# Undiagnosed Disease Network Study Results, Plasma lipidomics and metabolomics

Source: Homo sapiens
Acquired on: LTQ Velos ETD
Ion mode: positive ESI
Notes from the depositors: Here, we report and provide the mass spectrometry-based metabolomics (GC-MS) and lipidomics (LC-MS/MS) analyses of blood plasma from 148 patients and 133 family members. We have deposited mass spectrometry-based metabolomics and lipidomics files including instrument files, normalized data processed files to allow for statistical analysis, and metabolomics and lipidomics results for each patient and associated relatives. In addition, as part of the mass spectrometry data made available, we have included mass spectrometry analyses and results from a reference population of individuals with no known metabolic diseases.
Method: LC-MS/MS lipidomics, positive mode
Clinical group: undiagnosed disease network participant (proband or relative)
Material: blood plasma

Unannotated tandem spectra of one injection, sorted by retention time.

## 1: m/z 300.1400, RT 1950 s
# Large (> 20 %)
168.0757 212.2137 219.0160 226.2802 241.1176 272.2688 282.1374 283.1304
# Small (≤ 20 %)
259.0295 271.1893

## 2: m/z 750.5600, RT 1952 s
# Large (> 20 %)
614.2947 663.3996 665.2880 689.7703 690.5473 692.3906 714.6112 731.5717 732.3641 733.4219

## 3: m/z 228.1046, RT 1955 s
# Large (> 20 %)
128.9347 168.0438 169.0780 170.1560 182.1308 186.1170 187.1066 211.1806
# Small (≤ 20 %)
111.0827 140.0378

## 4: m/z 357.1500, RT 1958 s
# Large (> 20 %)
137.0456 197.1034 209.0709 225.0107 265.1838 283.1087 297.1686 339.2719 340.2697
# Small (≤ 20 %)
311.3404

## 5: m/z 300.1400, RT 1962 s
# Large (> 20 %)
257.2603 280.0663 282.3422 283.0862
# Small (≤ 20 %)
63.0608 164.9846 168.0093 205.0353 215.1154 238.0848

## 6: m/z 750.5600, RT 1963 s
# Large (> 20 %)
615.1507 620.3790 662.5113 663.5109 665.2415 690.5332 692.5242 715.5315 732.6222 733.5786

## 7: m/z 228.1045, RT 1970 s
# Large (> 20 %)
167.8125 169.0530 170.1179 182.0706 187.0293 193.1551 210.1106 211.0948
# Small (≤ 20 %)
136.1276 175.0210

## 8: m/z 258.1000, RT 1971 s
# Large (> 20 %)
198.0345 240.1071 241.1731
# Small (≤ 20 %)
137.1243 138.1041 185.0947 211.9555 213.0475 216.2626 217.8303

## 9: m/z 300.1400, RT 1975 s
# Large (> 20 %)
113.1467 189.1497 239.9859 241.0368 241.9388 255.1693 264.2218 265.0340 282.2254 283.1146

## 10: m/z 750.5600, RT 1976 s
# Large (> 20 %)
614.0525 626.6238 663.5241 665.4459 690.4714 692.3772 693.3212 715.5249 732.4522 733.4898

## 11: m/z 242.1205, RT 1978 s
# Large (> 20 %)
181.9455 196.1632 199.8862 224.0945 225.0873
# Small (≤ 20 %)
98.0686 105.9857 169.1196 184.1496 206.1217

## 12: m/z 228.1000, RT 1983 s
# Large (> 20 %)
168.0895 170.1046 186.8697 192.2063 193.1659 210.1355 211.0695
# Small (≤ 20 %)
164.1569 182.2350 200.1008

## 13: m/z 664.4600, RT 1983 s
# Large (> 20 %)
495.2659 496.2688 551.3284 552.3322 608.3949
# Small (≤ 20 %)
395.2643 607.3914 629.5337 647.5469 664.4611

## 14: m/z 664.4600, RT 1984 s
# Large (> 20 %)
608.3468
# Small (≤ 20 %)
551.3737 552.3225 607.3440 629.4896 646.5478 647.4935

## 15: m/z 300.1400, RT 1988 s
# Large (> 20 %)
114.0091 170.1105 171.0273 218.8260 244.9996 270.9043 272.1071 281.2149 282.1985 283.1457

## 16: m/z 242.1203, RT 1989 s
# Large (> 20 %)
97.9828 181.8528 182.9430 183.8947 224.1706
# Small (≤ 20 %)
169.1230 178.1779 196.1056 200.1665 225.1378

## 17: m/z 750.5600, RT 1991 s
# Large (> 20 %)
626.6133 632.4866 663.5369 665.3226 690.4987 692.4090 714.8054 715.5095 732.5632 733.5918

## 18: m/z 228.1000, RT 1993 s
# Large (> 20 %)
168.0176 169.0158 170.0861 186.0970 192.1901 210.2651 211.2127
# Small (≤ 20 %)
182.1667 186.9818 193.0554

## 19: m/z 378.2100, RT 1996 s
# Large (> 20 %)
97.0638 115.0744 141.0913 158.9634 261.0423 262.0460 280.0569 290.2538 360.2562 360.2894

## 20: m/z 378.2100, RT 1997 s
# Large (> 20 %)
317.9903 360.2288 361.1600
# Small (≤ 20 %)
99.0433 113.0483 115.1299 141.1006 141.9747 319.2211 342.1433

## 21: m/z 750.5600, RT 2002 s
# Large (> 20 %)
614.1422 663.5106 665.3907 690.5263 691.3607 692.3257 715.4872 731.7911 732.7011 733.7538

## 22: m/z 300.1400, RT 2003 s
# Large (> 20 %)
167.9971 223.1114 239.9843 245.1326 256.1036 282.1651 283.2478 300.1412
# Small (≤ 20 %)
170.1778 226.0469

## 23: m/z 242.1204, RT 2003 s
# Large (> 20 %)
182.0529 224.0381 225.1544
# Small (≤ 20 %)
169.0760 171.0518 183.0308 184.0558 196.2204 200.1493 206.1184

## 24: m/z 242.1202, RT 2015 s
# Large (> 20 %)
168.9818 182.1056 199.9767 224.2157 225.1978
# Small (≤ 20 %)
128.0845 172.1543 183.0536 184.1134 206.2029

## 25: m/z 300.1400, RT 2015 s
# Large (> 20 %)
245.1313 282.1890 283.1187
# Small (≤ 20 %)
158.9585 164.0815 167.8215 226.2756 240.1506 255.1458 272.0268

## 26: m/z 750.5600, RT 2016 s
# Large (> 20 %)
507.2366 614.1100 615.0652 663.4295 665.2633 690.4760 692.3204 731.8447 732.5486 733.4355

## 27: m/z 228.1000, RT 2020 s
# Large (> 20 %)
168.0502 169.2150 170.1845 186.0643 187.0673 192.2435 209.9592 211.1294
# Small (≤ 20 %)
111.9792 175.0764

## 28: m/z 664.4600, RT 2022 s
# Large (> 20 %)
495.2660 496.2688 551.3284 552.3321 608.3950
# Small (≤ 20 %)
395.2625 607.3912 629.5342 647.5461 664.4614

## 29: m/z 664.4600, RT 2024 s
# Large (> 20 %)
608.3507
# Small (≤ 20 %)
551.2962 552.2987 607.3290 629.5040 646.4744 647.4547

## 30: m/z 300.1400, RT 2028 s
# Large (> 20 %)
139.0737 150.1784 184.2131 186.1868 245.0940 265.2738 267.2655 282.3193 283.1575
# Small (≤ 20 %)
180.1625
